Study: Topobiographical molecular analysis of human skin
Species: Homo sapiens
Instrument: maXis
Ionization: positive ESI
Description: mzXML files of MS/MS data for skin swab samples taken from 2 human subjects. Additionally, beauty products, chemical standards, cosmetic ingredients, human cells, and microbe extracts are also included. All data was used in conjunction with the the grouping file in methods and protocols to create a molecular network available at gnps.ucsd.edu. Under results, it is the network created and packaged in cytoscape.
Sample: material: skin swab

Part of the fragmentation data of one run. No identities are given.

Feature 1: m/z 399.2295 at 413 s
105.032 = 0.307
106.036 = 0.051
123.043 = 0.058
177.090 = 1.000
178.092 = 0.118
183.100 = 0.038
196.121 = 0.031

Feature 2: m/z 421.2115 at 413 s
89.058 = 0.035
105.033 = 0.118
113.091 = 0.030
133.084 = 0.303
138.092 = 0.030
151.093 = 0.038
177.090 = 0.106
177.111 = 0.139
178.093 = 0.030
183.206 = 0.052
187.044 = 0.030
195.123 = 0.035
196.130 = 0.030
223.137 = 0.030
237.173 = 0.031
239.148 = 0.391
240.153 = 0.084
281.053 = 0.234
377.320 = 0.033
387.257 = 0.084
401.216 = 0.049
421.211 = 1.000

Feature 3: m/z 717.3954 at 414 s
101.058 = 0.059
129.056 = 0.076
155.102 = 0.038
157.124 = 0.037
177.084 = 0.044
178.094 = 0.038
183.100 = 0.043
201.111 = 0.093
224.062 = 0.035
255.154 = 0.039
355.282 = 0.064
405.245 = 0.050
421.206 = 0.120
422.219 = 0.048
423.192 = 0.055
441.204 = 0.039
475.272 = 0.041
495.259 = 0.135
496.258 = 0.081
513.263 = 0.085
514.272 = 0.044
717.393 = 1.000

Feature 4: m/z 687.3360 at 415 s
105.033 = 0.026
111.041 = 0.011
113.093 = 0.010
117.094 = 0.011
143.106 = 0.068
144.108 = 0.022
177.089 = 0.032
178.092 = 0.014
221.139 = 0.013
255.231 = 0.010
316.293 = 0.013
352.153 = 0.013
377.191 = 0.011
388.249 = 0.016
401.216 = 0.010
402.221 = 0.010
415.232 = 0.016
421.207 = 0.011
503.297 = 0.017
684.390 = 0.012
685.359 = 0.010
687.335 = 1.000

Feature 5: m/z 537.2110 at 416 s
93.071 = 0.062
102.924 = 0.070
105.032 = 0.112
117.067 = 0.060
121.027 = 0.055
141.112 = 0.124
163.074 = 0.055
177.088 = 0.087
195.090 = 0.057
212.107 = 0.060
239.170 = 0.060
294.074 = 0.062
309.192 = 0.070
319.113 = 0.129
341.166 = 0.055
376.752 = 0.072
417.184 = 0.172
418.189 = 0.057
449.252 = 0.077
521.348 = 0.062
534.982 = 0.070
537.210 = 1.000

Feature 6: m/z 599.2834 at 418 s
105.032 = 0.055
111.042 = 0.025
133.087 = 0.055
147.089 = 0.018
166.065 = 0.019
177.090 = 0.028
239.158 = 0.028
253.086 = 0.016
255.164 = 0.021
255.225 = 0.026
271.262 = 0.028
283.153 = 0.016
292.165 = 0.017
315.289 = 0.023
377.193 = 0.038
378.203 = 0.018
416.241 = 0.017
417.274 = 0.017
590.826 = 0.017
592.388 = 0.016
597.452 = 0.052
599.282 = 1.000

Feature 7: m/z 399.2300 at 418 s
105.032 = 0.257
177.091 = 1.000
178.092 = 0.147

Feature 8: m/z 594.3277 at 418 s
105.033 = 0.271
123.044 = 0.151
137.094 = 0.141
177.089 = 1.000
201.113 = 0.236
202.114 = 0.116
233.079 = 0.141
237.148 = 0.162
255.157 = 0.503
256.167 = 0.162
377.193 = 0.887
378.193 = 0.391
401.218 = 0.120
455.258 = 0.271
456.262 = 0.113
506.242 = 0.113
523.254 = 0.113
569.378 = 0.109
577.303 = 0.113
578.292 = 0.113
591.394 = 0.197
594.320 = 0.306

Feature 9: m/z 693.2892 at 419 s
91.053 = 0.036
102.070 = 0.041
105.032 = 0.055
149.057 = 0.118
152.071 = 0.037
155.070 = 0.047
177.090 = 0.068
178.093 = 0.033
251.045 = 0.127
330.307 = 0.043
337.104 = 0.035
345.122 = 0.038
350.170 = 0.037
369.259 = 0.036
395.272 = 0.075
656.516 = 0.053
688.974 = 0.044
690.298 = 0.036
690.351 = 0.038
691.306 = 0.038
691.469 = 0.035
693.287 = 1.000

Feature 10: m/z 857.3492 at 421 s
105.032 = 0.292
130.079 = 0.049
133.101 = 0.051
155.100 = 0.048
177.087 = 0.299
178.091 = 0.063
183.111 = 0.053
186.123 = 0.048
205.081 = 0.059
377.193 = 0.046
378.199 = 0.122
379.205 = 0.051
399.174 = 0.167
400.178 = 0.087
417.188 = 0.221
418.191 = 0.201
481.153 = 0.102
545.362 = 0.048
853.442 = 0.048
854.451 = 0.058
855.539 = 0.056
857.347 = 1.000

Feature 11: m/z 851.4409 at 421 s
105.031 = 0.179
111.041 = 0.129
136.084 = 0.056
157.124 = 0.058
168.097 = 0.054
177.090 = 0.188
217.105 = 0.056
243.106 = 0.071
298.183 = 0.056
377.194 = 1.000
378.196 = 0.196
384.206 = 0.056
509.287 = 0.067
525.070 = 0.067
567.843 = 0.071
705.390 = 0.062
830.451 = 0.065
835.360 = 0.155
836.364 = 0.106
847.443 = 0.065
849.543 = 0.250
851.437 = 0.843

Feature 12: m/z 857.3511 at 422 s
105.033 = 0.231
133.085 = 0.073
137.097 = 0.060
177.026 = 0.131
177.090 = 0.169
178.092 = 0.140
317.187 = 0.058
377.194 = 0.135
378.205 = 0.189
399.178 = 0.329
417.186 = 0.547
418.186 = 0.193
447.055 = 0.069
481.160 = 0.173
482.162 = 0.109
683.304 = 0.060
836.371 = 0.064
852.428 = 0.073
853.328 = 0.062
853.420 = 0.084
855.597 = 0.078
857.350 = 1.000

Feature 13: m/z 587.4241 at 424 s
124.077 = 0.065
133.083 = 0.087
159.099 = 0.040
177.094 = 0.045
179.130 = 0.043
206.136 = 0.039
265.170 = 0.044
315.184 = 0.041
331.208 = 0.039
333.185 = 0.061
377.198 = 0.037
421.239 = 0.051
460.894 = 0.043
480.793 = 0.112
571.302 = 0.084
578.912 = 0.163
579.413 = 0.137
579.909 = 0.076
581.390 = 0.087
581.885 = 0.080
585.324 = 0.043
587.422 = 1.000

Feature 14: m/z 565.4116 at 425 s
101.060 = 0.041
117.089 = 0.045
133.086 = 0.112
177.113 = 0.046
201.110 = 0.060
243.147 = 0.063
273.173 = 0.062
295.156 = 0.040
327.247 = 0.095
328.259 = 0.040
441.217 = 0.041
458.781 = 0.043
527.359 = 0.065
545.364 = 0.111
556.895 = 0.273
557.395 = 0.111
557.896 = 0.084
559.376 = 0.068
559.880 = 0.052
560.380 = 0.073
562.386 = 0.069
565.410 = 1.000

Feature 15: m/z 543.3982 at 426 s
129.054 = 0.024
133.085 = 0.094
144.076 = 0.036
177.110 = 0.064
221.138 = 0.028
239.161 = 0.026
273.168 = 0.057
274.174 = 0.028
289.165 = 0.031
309.184 = 0.037
327.252 = 0.079
401.208 = 0.028
439.252 = 0.043
527.352 = 0.038
534.884 = 0.400
535.385 = 0.188
535.885 = 0.102
536.390 = 0.029
537.364 = 0.140
537.863 = 0.085
538.361 = 0.032
543.398 = 1.000

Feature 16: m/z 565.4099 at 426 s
101.059 = 0.125
133.106 = 0.087
201.110 = 0.188
245.070 = 0.087
255.190 = 0.097
325.201 = 0.128
327.253 = 0.368
328.260 = 0.212
421.082 = 0.090
441.204 = 0.108
510.010 = 0.094
527.356 = 0.142
528.368 = 0.094
545.368 = 0.337
546.368 = 0.108
556.895 = 0.670
557.390 = 0.135
562.398 = 0.122
563.257 = 0.122
563.336 = 0.160
563.405 = 0.128
565.406 = 1.000

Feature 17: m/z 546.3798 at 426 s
111.042 = 0.065
133.083 = 0.115
177.113 = 0.179
201.105 = 0.077
221.136 = 0.077
227.121 = 0.077
265.164 = 0.070
307.257 = 0.080
327.250 = 0.185
328.256 = 0.069
352.258 = 0.067
401.216 = 0.091
437.271 = 0.067
527.360 = 0.129
534.882 = 0.474
535.385 = 0.309
537.358 = 0.300
537.861 = 0.231
543.395 = 0.721
543.897 = 0.740
544.397 = 0.343
546.377 = 1.000

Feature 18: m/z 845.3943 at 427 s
101.057 = 0.024
105.031 = 0.035
111.043 = 0.024
129.054 = 0.028
177.090 = 0.102
178.093 = 0.027
255.157 = 0.040
301.160 = 0.018
302.169 = 0.020
345.128 = 0.027
377.195 = 0.031
423.190 = 0.022
424.204 = 0.019
469.203 = 0.041
477.230 = 0.021
523.247 = 0.028
524.245 = 0.030
545.238 = 0.027
751.503 = 0.019
799.398 = 0.019
841.451 = 0.038
845.394 = 1.000

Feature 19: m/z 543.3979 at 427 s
177.083 = 0.114
177.108 = 0.157
201.110 = 0.187
227.122 = 0.127
273.169 = 0.205
327.253 = 0.120
333.192 = 0.114
377.191 = 0.262
401.216 = 0.108
507.364 = 0.108
523.532 = 0.090
526.385 = 0.114
527.354 = 0.105
529.380 = 0.105
534.882 = 0.503
535.381 = 0.229
535.463 = 0.087
536.388 = 0.087
537.363 = 0.286
540.449 = 0.148
541.348 = 0.099
543.398 = 1.000

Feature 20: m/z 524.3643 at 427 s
124.080 = 0.055
133.086 = 0.063
144.078 = 0.060
177.089 = 0.081
177.110 = 0.105
221.134 = 0.047
285.274 = 0.050
417.237 = 0.055
512.867 = 0.349
513.369 = 0.355
513.872 = 0.155
514.375 = 0.083
515.346 = 0.194
515.849 = 0.101
516.349 = 0.068
521.212 = 0.265
521.381 = 1.000
521.884 = 0.562
522.216 = 0.221
522.387 = 0.101
522.598 = 0.043
524.364 = 0.569

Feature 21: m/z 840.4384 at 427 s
101.060 = 0.215
105.033 = 0.355
111.043 = 0.270
123.045 = 0.102
177.090 = 1.000
178.089 = 0.109
183.098 = 0.232
301.160 = 0.280
302.165 = 0.205
377.193 = 0.307
423.239 = 0.116
477.263 = 0.116
501.264 = 0.273
502.268 = 0.246
545.216 = 0.150
577.290 = 0.171
578.298 = 0.102
647.325 = 0.126
723.361 = 0.136
823.410 = 0.293
836.449 = 0.123
840.440 = 0.962

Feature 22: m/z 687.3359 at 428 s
164.080 = 0.042
177.091 = 0.064
178.094 = 0.049
201.109 = 0.072
277.102 = 0.046
281.184 = 0.046
293.073 = 0.048
337.101 = 0.044
337.136 = 0.042
365.140 = 0.064
379.056 = 0.042
386.405 = 0.053
401.218 = 0.051
402.221 = 0.055
417.971 = 0.049
477.299 = 0.046
479.804 = 0.044
502.289 = 0.044
510.409 = 0.053
673.418 = 0.090
685.319 = 0.269
687.334 = 1.000

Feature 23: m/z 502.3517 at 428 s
105.032 = 0.117
133.085 = 0.195
177.090 = 0.303
285.281 = 0.090
329.304 = 0.094
373.297 = 0.094
377.214 = 0.122
392.748 = 0.106
393.255 = 0.106
482.843 = 0.127
490.856 = 0.727
491.356 = 0.697
491.857 = 0.334
492.359 = 0.106
493.336 = 1.000
493.835 = 0.665
494.340 = 0.096
499.272 = 0.096
499.371 = 0.710
499.873 = 0.766
500.371 = 0.329
502.349 = 0.681

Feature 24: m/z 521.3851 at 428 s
105.031 = 0.511
127.074 = 0.134
177.089 = 0.721
178.094 = 0.188
190.055 = 0.156
227.134 = 0.140
227.182 = 0.145
272.035 = 0.161
274.167 = 0.140
275.077 = 0.188
288.195 = 0.140
318.201 = 0.151
377.192 = 0.263
512.872 = 0.247
513.369 = 0.253
513.876 = 0.253
515.850 = 0.226
517.737 = 0.237
518.241 = 0.505
518.746 = 0.484
519.286 = 0.199
521.384 = 1.000

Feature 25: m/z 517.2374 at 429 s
105.033 = 0.102
111.043 = 0.047
129.054 = 0.072
177.090 = 0.283
178.092 = 0.048
201.112 = 0.106
202.116 = 0.034
255.155 = 0.029
257.069 = 0.067
273.167 = 0.075
275.079 = 0.062
276.085 = 0.027
361.094 = 0.045
379.106 = 0.038
385.115 = 0.032
401.216 = 0.024
439.164 = 0.057
441.178 = 0.030
448.240 = 0.026
457.175 = 0.165
458.176 = 0.046
517.237 = 1.000

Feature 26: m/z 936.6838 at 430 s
117.091 = 0.041
133.085 = 0.019
139.050 = 0.021
155.179 = 0.022
177.106 = 0.033
227.135 = 0.021
236.084 = 0.021
297.957 = 0.023
316.851 = 0.019
329.301 = 0.026
384.966 = 0.021
486.307 = 0.021
565.184 = 0.022
573.348 = 0.022
604.020 = 0.022
760.509 = 0.020
795.583 = 0.020
886.511 = 0.020
893.052 = 0.020
919.660 = 0.052
920.656 = 0.032
936.680 = 1.000

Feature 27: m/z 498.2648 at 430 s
101.058 = 0.046
105.032 = 0.190
111.043 = 0.190
129.053 = 0.108
177.090 = 1.000
178.093 = 0.131
183.100 = 0.072
201.111 = 0.496
202.114 = 0.098
228.134 = 0.180
255.158 = 0.044
273.168 = 0.279
274.171 = 0.038
328.187 = 0.168
328.689 = 0.045
337.188 = 0.042
377.190 = 0.073
401.215 = 0.281
402.220 = 0.067
428.239 = 0.041
473.272 = 0.139
474.275 = 0.038

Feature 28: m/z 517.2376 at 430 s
101.061 = 0.040
105.032 = 0.133
111.043 = 0.084
123.042 = 0.045
177.090 = 0.370
178.092 = 0.130
183.101 = 0.042
201.111 = 0.161
257.068 = 0.062
273.168 = 0.064
275.078 = 0.086
361.096 = 0.061
377.199 = 0.082
379.101 = 0.045
385.114 = 0.052
400.197 = 0.048
401.218 = 0.049
439.160 = 0.116
448.234 = 0.048
457.174 = 0.157
458.178 = 0.049
517.238 = 1.000

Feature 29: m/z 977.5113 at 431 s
95.043 = 0.064
105.031 = 0.223
111.042 = 0.187
113.059 = 0.072
119.093 = 0.064
123.042 = 0.067
129.054 = 0.064
152.162 = 0.064
177.091 = 0.345
201.111 = 0.128
202.118 = 0.067
221.093 = 0.072
241.151 = 0.070
255.155 = 0.089
269.161 = 0.064
350.171 = 0.072
363.126 = 0.075
377.195 = 0.145
577.292 = 0.131
674.348 = 0.067
897.606 = 0.070
977.509 = 1.000

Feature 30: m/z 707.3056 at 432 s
102.067 = 0.058
108.083 = 0.066
118.091 = 0.058
133.084 = 0.088
149.061 = 0.163
165.090 = 0.058
177.091 = 0.082
199.125 = 0.102
235.812 = 0.062
251.046 = 0.349
252.050 = 0.076
275.077 = 0.062
315.130 = 0.072
335.131 = 0.062
365.134 = 1.000
366.139 = 0.297
367.142 = 0.064
377.185 = 0.072
447.257 = 0.072
704.437 = 0.060
704.482 = 0.060
707.300 = 0.299

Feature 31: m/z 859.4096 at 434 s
97.101 = 0.079
108.088 = 0.096
111.039 = 0.086
133.081 = 0.082
135.084 = 0.089
137.094 = 0.096
177.090 = 0.186
195.159 = 0.093
201.109 = 0.096
244.174 = 0.089
318.073 = 0.086
319.188 = 0.082
327.184 = 0.096
337.162 = 0.086
397.178 = 0.086
423.196 = 0.096
424.283 = 0.086
483.225 = 0.096
483.310 = 0.111
513.266 = 0.096
855.475 = 0.093
859.410 = 1.000

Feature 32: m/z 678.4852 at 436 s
105.031 = 0.019
150.092 = 0.020
155.102 = 0.025
199.143 = 0.019
255.077 = 0.020
259.080 = 0.019
271.146 = 0.018
307.262 = 0.024
337.104 = 0.146
338.108 = 0.033
341.261 = 0.018
365.135 = 0.330
366.133 = 0.037
379.102 = 0.020
535.031 = 0.020
568.739 = 0.021
656.155 = 0.018
674.528 = 0.053
675.530 = 0.056
676.461 = 0.023
676.532 = 0.042
678.483 = 1.000

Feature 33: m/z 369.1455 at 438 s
105.033 = 0.171
106.041 = 0.037
123.041 = 0.063
167.002 = 0.031
175.025 = 0.019
177.088 = 0.137
178.095 = 0.037
178.996 = 0.037
183.102 = 0.030
185.010 = 0.027
186.020 = 0.019
203.024 = 0.024
213.073 = 0.025
239.060 = 0.040
257.068 = 0.038
265.086 = 0.019
275.080 = 0.029
276.104 = 0.019
308.132 = 0.019
343.212 = 0.019
361.095 = 0.024
369.144 = 1.000

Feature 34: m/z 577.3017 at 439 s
101.060 = 0.057
105.033 = 0.344
111.043 = 0.143
112.046 = 0.065
177.090 = 0.632
201.109 = 0.097
215.124 = 0.056
255.159 = 0.065
273.168 = 0.462
274.175 = 0.080
341.267 = 0.478
342.272 = 0.094
359.279 = 0.068
377.194 = 0.083
401.215 = 0.329
402.218 = 0.080
415.228 = 0.097
541.371 = 0.358
542.377 = 0.058
559.385 = 0.322
560.383 = 0.113
577.298 = 1.000

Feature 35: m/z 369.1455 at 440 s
105.032 = 0.151
106.034 = 0.025
123.041 = 0.066
153.012 = 0.019
160.993 = 0.019
167.002 = 0.046
177.091 = 0.188
178.094 = 0.031
178.996 = 0.023
185.014 = 0.025
203.022 = 0.031
239.060 = 0.048
257.065 = 0.060
271.030 = 0.022
275.083 = 0.019
275.836 = 0.020
289.035 = 0.029
308.121 = 0.019
345.107 = 0.055
355.066 = 0.020
361.095 = 0.093
369.145 = 1.000

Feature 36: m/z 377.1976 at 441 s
99.977 = 0.058
105.032 = 0.437
119.078 = 0.063
143.090 = 0.058
152.060 = 0.122
153.064 = 0.091
175.016 = 0.084
177.090 = 0.584
178.092 = 0.194
179.066 = 0.068
183.101 = 0.079
195.123 = 0.089
232.082 = 0.154
233.036 = 0.171
250.084 = 0.341
251.045 = 1.000
251.094 = 0.077
252.048 = 0.227
319.223 = 0.061
334.159 = 0.058
375.207 = 0.633
377.195 = 0.685

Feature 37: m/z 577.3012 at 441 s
101.058 = 0.119
111.043 = 0.271
129.053 = 0.115
177.089 = 0.035
201.110 = 0.165
255.193 = 0.031
269.209 = 0.086
273.168 = 0.739
274.170 = 0.083
341.268 = 1.000
342.271 = 0.196
343.272 = 0.046
359.276 = 0.085
401.216 = 0.438
402.221 = 0.072
415.231 = 0.074
469.318 = 0.031
541.373 = 0.352
542.378 = 0.147
559.381 = 0.337
560.386 = 0.135
577.301 = 0.035

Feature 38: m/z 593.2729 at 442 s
95.053 = 0.011
105.032 = 0.023
106.034 = 0.009
109.099 = 0.010
123.045 = 0.009
157.104 = 0.010
177.090 = 0.040
178.092 = 0.019
179.096 = 0.011
210.111 = 0.011
270.840 = 0.010
283.265 = 0.011
299.173 = 0.013
355.317 = 0.010
369.147 = 0.011
377.191 = 0.013
379.198 = 0.012
451.226 = 0.010
573.433 = 0.010
591.358 = 0.013
591.425 = 0.014
593.271 = 1.000

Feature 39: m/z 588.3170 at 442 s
105.032 = 0.295
106.036 = 0.042
111.042 = 0.031
177.089 = 1.000
178.094 = 0.122
267.159 = 0.033
377.193 = 0.193
378.195 = 0.044
395.209 = 0.047
449.255 = 0.164
450.254 = 0.032
571.288 = 0.060
572.294 = 0.044
588.312 = 0.066

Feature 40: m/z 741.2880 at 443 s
105.033 = 0.267
111.045 = 0.156
123.042 = 0.130
129.051 = 0.066
177.089 = 0.207
178.091 = 0.061
201.110 = 0.100
255.191 = 0.095
273.205 = 0.092
327.251 = 0.085
365.135 = 0.698
366.136 = 0.092
369.292 = 0.091
377.192 = 0.077
401.214 = 0.116
474.322 = 0.065
529.262 = 0.072
545.364 = 0.071
673.409 = 0.084
738.305 = 0.104
739.299 = 0.072
741.287 = 1.000

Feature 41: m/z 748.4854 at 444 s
101.059 = 0.153
105.031 = 0.305
111.043 = 0.505
129.055 = 0.350
163.075 = 0.472
164.077 = 0.170
201.110 = 0.409
251.045 = 1.000
273.168 = 0.452
313.236 = 0.646
343.152 = 0.303
369.294 = 0.270
391.201 = 0.192
401.216 = 0.689
402.218 = 0.180
473.274 = 0.198
513.338 = 0.276
601.320 = 0.229
602.319 = 0.166
713.444 = 0.250
731.454 = 0.327
748.484 = 0.554

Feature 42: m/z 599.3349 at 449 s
105.033 = 0.152
111.043 = 0.036
177.088 = 0.209
178.094 = 0.039
183.100 = 0.031
201.106 = 0.033
265.084 = 0.106
266.086 = 0.031
309.277 = 0.036
377.195 = 1.000
378.198 = 0.253
379.197 = 0.053
405.237 = 0.052
596.380 = 0.104
597.391 = 0.038

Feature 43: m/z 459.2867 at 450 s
101.095 = 0.039
145.121 = 0.427
175.015 = 0.115
199.023 = 0.092
203.021 = 0.032
217.032 = 0.056
245.056 = 0.074
259.081 = 0.033
263.066 = 0.126
319.129 = 1.000
320.131 = 0.107
415.187 = 0.046
416.194 = 0.032
457.303 = 0.055
459.286 = 0.251

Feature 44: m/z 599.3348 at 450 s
105.033 = 0.232
111.043 = 0.101
123.043 = 0.048
177.090 = 0.427
178.092 = 0.051
183.101 = 0.036
201.110 = 0.108
265.083 = 0.068
273.168 = 0.055
328.187 = 0.056
377.195 = 1.000
378.197 = 0.215
379.199 = 0.033
401.215 = 0.052
405.238 = 0.060
428.237 = 0.049
477.295 = 0.043
596.385 = 0.071

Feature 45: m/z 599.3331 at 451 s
101.058 = 0.052
105.033 = 0.199
111.043 = 0.137
129.053 = 0.040
177.090 = 0.820
178.094 = 0.089
183.100 = 0.045
201.112 = 0.193
228.133 = 0.045
255.158 = 0.047
265.081 = 0.051
273.168 = 0.124
328.185 = 0.161
328.690 = 0.063
377.195 = 1.000
378.198 = 0.222
401.215 = 0.176
405.235 = 0.049
428.241 = 0.083
428.745 = 0.049
473.276 = 0.059
477.294 = 0.043

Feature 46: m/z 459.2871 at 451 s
145.121 = 0.486
146.124 = 0.064
147.127 = 0.032
175.014 = 0.147
201.030 = 0.097
201.059 = 0.032
219.039 = 0.052
228.026 = 0.031
245.053 = 0.035
263.067 = 0.109
319.129 = 1.000
320.132 = 0.242
321.136 = 0.062
386.978 = 0.036
399.317 = 0.035
403.214 = 0.034
415.193 = 0.042
416.188 = 0.046
424.353 = 0.031
457.255 = 0.035
457.301 = 0.046
459.286 = 0.385

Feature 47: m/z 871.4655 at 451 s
185.114 = 0.109
341.112 = 0.439
342.115 = 0.064
481.269 = 1.000
482.271 = 0.244
483.274 = 0.072

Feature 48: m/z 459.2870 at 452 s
145.121 = 0.468
146.124 = 0.033
175.015 = 0.200
176.019 = 0.044
201.029 = 0.030
219.042 = 0.032
246.058 = 0.037
263.066 = 0.110
319.129 = 1.000
320.131 = 0.146
321.139 = 0.035
415.189 = 0.036
457.255 = 0.042
457.300 = 0.033
459.284 = 0.386

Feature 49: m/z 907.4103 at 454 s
105.033 = 0.213
111.042 = 0.047
163.075 = 0.286
164.078 = 0.068
177.089 = 0.107
178.093 = 0.068
183.104 = 0.049
201.109 = 0.041
251.048 = 0.090
377.187 = 0.046
378.189 = 0.044
399.170 = 0.039
481.266 = 0.046
523.305 = 0.041
545.232 = 0.090
546.234 = 0.105
681.813 = 0.044
785.367 = 0.122
786.383 = 0.070
903.457 = 0.073
904.454 = 0.118
907.409 = 1.000

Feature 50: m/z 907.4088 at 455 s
105.033 = 0.168
123.045 = 0.103
135.118 = 0.068
163.072 = 0.145
177.090 = 0.346
178.095 = 0.063
201.110 = 0.105
241.145 = 0.075
251.039 = 0.070
263.057 = 0.063
265.076 = 0.065
295.166 = 0.070
391.203 = 0.068
504.332 = 0.088
513.226 = 0.073
514.240 = 0.078
514.744 = 0.070
517.312 = 0.065
545.239 = 0.103
587.276 = 0.108
904.464 = 0.103
907.411 = 1.000

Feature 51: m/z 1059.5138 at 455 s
115.074 = 0.116
139.078 = 0.087
177.088 = 0.206
179.186 = 0.077
283.269 = 0.084
295.160 = 0.090
401.216 = 0.119
457.256 = 0.113
483.225 = 0.116
599.277 = 0.100
683.321 = 0.090
738.377 = 0.154
745.354 = 0.093
746.327 = 0.093
781.454 = 0.122
799.387 = 0.080
916.446 = 0.084
937.469 = 0.116
945.440 = 0.103
1055.565 = 0.180
1056.578 = 0.084
1059.516 = 1.000

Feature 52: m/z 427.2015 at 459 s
103.090 = 0.045
176.128 = 0.034
253.130 = 0.085
263.323 = 0.035
273.113 = 1.000
274.117 = 0.189
275.120 = 0.033
291.128 = 0.054
297.342 = 0.034
307.357 = 0.035
408.461 = 0.048

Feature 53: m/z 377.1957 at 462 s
105.097 = 0.600
111.111 = 0.238
123.126 = 0.543
129.131 = 0.209
177.200 = 1.000
183.223 = 0.286
195.244 = 0.190
325.729 = 0.190
375.328 = 0.181

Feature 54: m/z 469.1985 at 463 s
105.099 = 0.255
106.104 = 0.087
133.169 = 0.078
147.177 = 0.065
175.126 = 0.078
177.203 = 0.497
255.321 = 0.065
257.229 = 0.157
258.241 = 0.081
273.199 = 0.214
275.249 = 0.253
315.374 = 0.179
361.322 = 0.126
367.343 = 0.068
379.343 = 0.098
427.470 = 1.000
428.475 = 0.262
428.527 = 0.059
439.431 = 0.074
449.665 = 0.508
450.672 = 0.222
466.703 = 0.233

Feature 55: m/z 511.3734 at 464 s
105.099 = 0.148
121.136 = 0.159
133.169 = 0.084
157.198 = 0.165
175.224 = 0.107
176.225 = 0.122
177.202 = 0.496
178.205 = 0.180
202.249 = 0.374
213.247 = 0.081
220.272 = 0.090
248.283 = 0.548
249.286 = 0.217
266.306 = 1.000
267.312 = 0.156
283.346 = 0.107
333.235 = 0.084
360.963 = 0.128
373.314 = 0.101
384.980 = 0.099
505.175 = 0.087
505.191 = 0.084

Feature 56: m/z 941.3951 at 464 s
105.098 = 0.699
111.114 = 0.163
123.119 = 0.139
177.202 = 1.000
178.203 = 0.283
179.210 = 0.112
201.238 = 0.101
377.430 = 0.115
378.438 = 0.109
417.450 = 0.389
443.463 = 0.080
537.718 = 0.096
565.567 = 0.149
566.560 = 0.088
579.667 = 0.083
599.657 = 0.432
600.659 = 0.099
619.640 = 0.141
631.938 = 0.083
819.883 = 0.125
937.995 = 0.205
939.003 = 0.475

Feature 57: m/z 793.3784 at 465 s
105.066 = 0.754
111.078 = 0.869
123.082 = 0.500
129.094 = 0.639
177.144 = 1.000
178.147 = 0.688
197.176 = 0.369
377.311 = 0.516
393.421 = 0.352
415.363 = 0.393
455.366 = 0.369
509.471 = 0.656
523.450 = 0.377
670.564 = 0.459
671.547 = 0.664
724.667 = 0.393
773.752 = 0.352
774.742 = 0.352
790.669 = 0.508
790.778 = 0.680
791.685 = 0.377
791.782 = 0.844

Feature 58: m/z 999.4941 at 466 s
105.065 = 0.336
177.147 = 1.000
178.154 = 0.472
183.160 = 0.312
255.239 = 0.400
273.255 = 0.488
423.327 = 0.256
424.339 = 0.272
477.397 = 0.304
523.519 = 0.288
546.411 = 0.272
599.486 = 0.544
600.471 = 0.320
623.498 = 0.408
677.565 = 0.488
678.559 = 0.256
745.579 = 0.328
746.584 = 0.328
823.676 = 0.288
994.842 = 0.256
995.841 = 0.328
996.864 = 0.400

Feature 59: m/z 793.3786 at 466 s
105.031 = 0.070
111.043 = 0.044
123.041 = 0.027
177.089 = 0.171
178.091 = 0.053
183.097 = 0.025
215.126 = 0.035
301.195 = 0.029
341.265 = 0.070
415.230 = 0.038
417.184 = 0.027
449.328 = 0.029
455.220 = 0.059
523.298 = 0.027
578.381 = 0.026
669.347 = 0.091
672.352 = 0.028
773.497 = 0.028
789.418 = 0.041
790.527 = 0.059
791.529 = 0.033
793.377 = 1.000

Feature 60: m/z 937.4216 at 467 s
105.031 = 0.091
129.051 = 0.056
177.088 = 0.206
201.107 = 0.055
273.166 = 0.076
377.196 = 0.066
441.207 = 0.164
495.251 = 0.100
533.349 = 0.053
537.381 = 0.058
545.231 = 0.129
593.295 = 0.075
599.278 = 0.056
695.365 = 0.060
715.453 = 0.064
817.399 = 0.506
818.403 = 0.281
819.405 = 0.135
933.458 = 0.087
934.464 = 0.100
935.463 = 0.100
937.416 = 1.000

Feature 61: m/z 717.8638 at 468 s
111.043 = 0.133
177.090 = 0.455
201.111 = 0.556
255.157 = 0.190
273.169 = 0.371
274.170 = 0.151
328.188 = 0.151
377.194 = 0.391
401.215 = 0.335
428.239 = 0.158
457.171 = 0.168
473.272 = 0.124
548.293 = 0.143
600.300 = 0.140
601.316 = 0.179
706.881 = 0.237
707.384 = 0.247
709.863 = 0.192
710.361 = 0.140
715.399 = 0.468
715.898 = 0.290
717.866 = 1.000

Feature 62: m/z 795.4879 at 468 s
129.053 = 0.023
177.090 = 0.025
215.126 = 0.015
251.045 = 0.018
273.167 = 0.015
341.261 = 0.014
349.231 = 0.014
455.223 = 0.029
469.237 = 0.023
509.307 = 0.025
523.287 = 0.018
524.297 = 0.014
577.292 = 0.019
669.342 = 0.030
670.349 = 0.017
709.414 = 0.018
710.422 = 0.014
723.430 = 0.016
775.510 = 0.020
791.534 = 0.028
793.544 = 0.024
795.485 = 1.000

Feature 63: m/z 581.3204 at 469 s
105.032 = 0.304
109.104 = 0.060
123.042 = 0.092
159.114 = 0.060
169.094 = 0.065
177.092 = 0.084
178.125 = 0.060
180.150 = 0.060
186.123 = 0.062
199.140 = 0.062
205.135 = 0.062
224.154 = 0.060
246.148 = 0.065
283.172 = 0.076
365.131 = 0.084
368.730 = 0.062
409.272 = 0.092
521.389 = 0.155
522.393 = 0.084
543.401 = 0.068
579.391 = 0.454
581.321 = 1.000
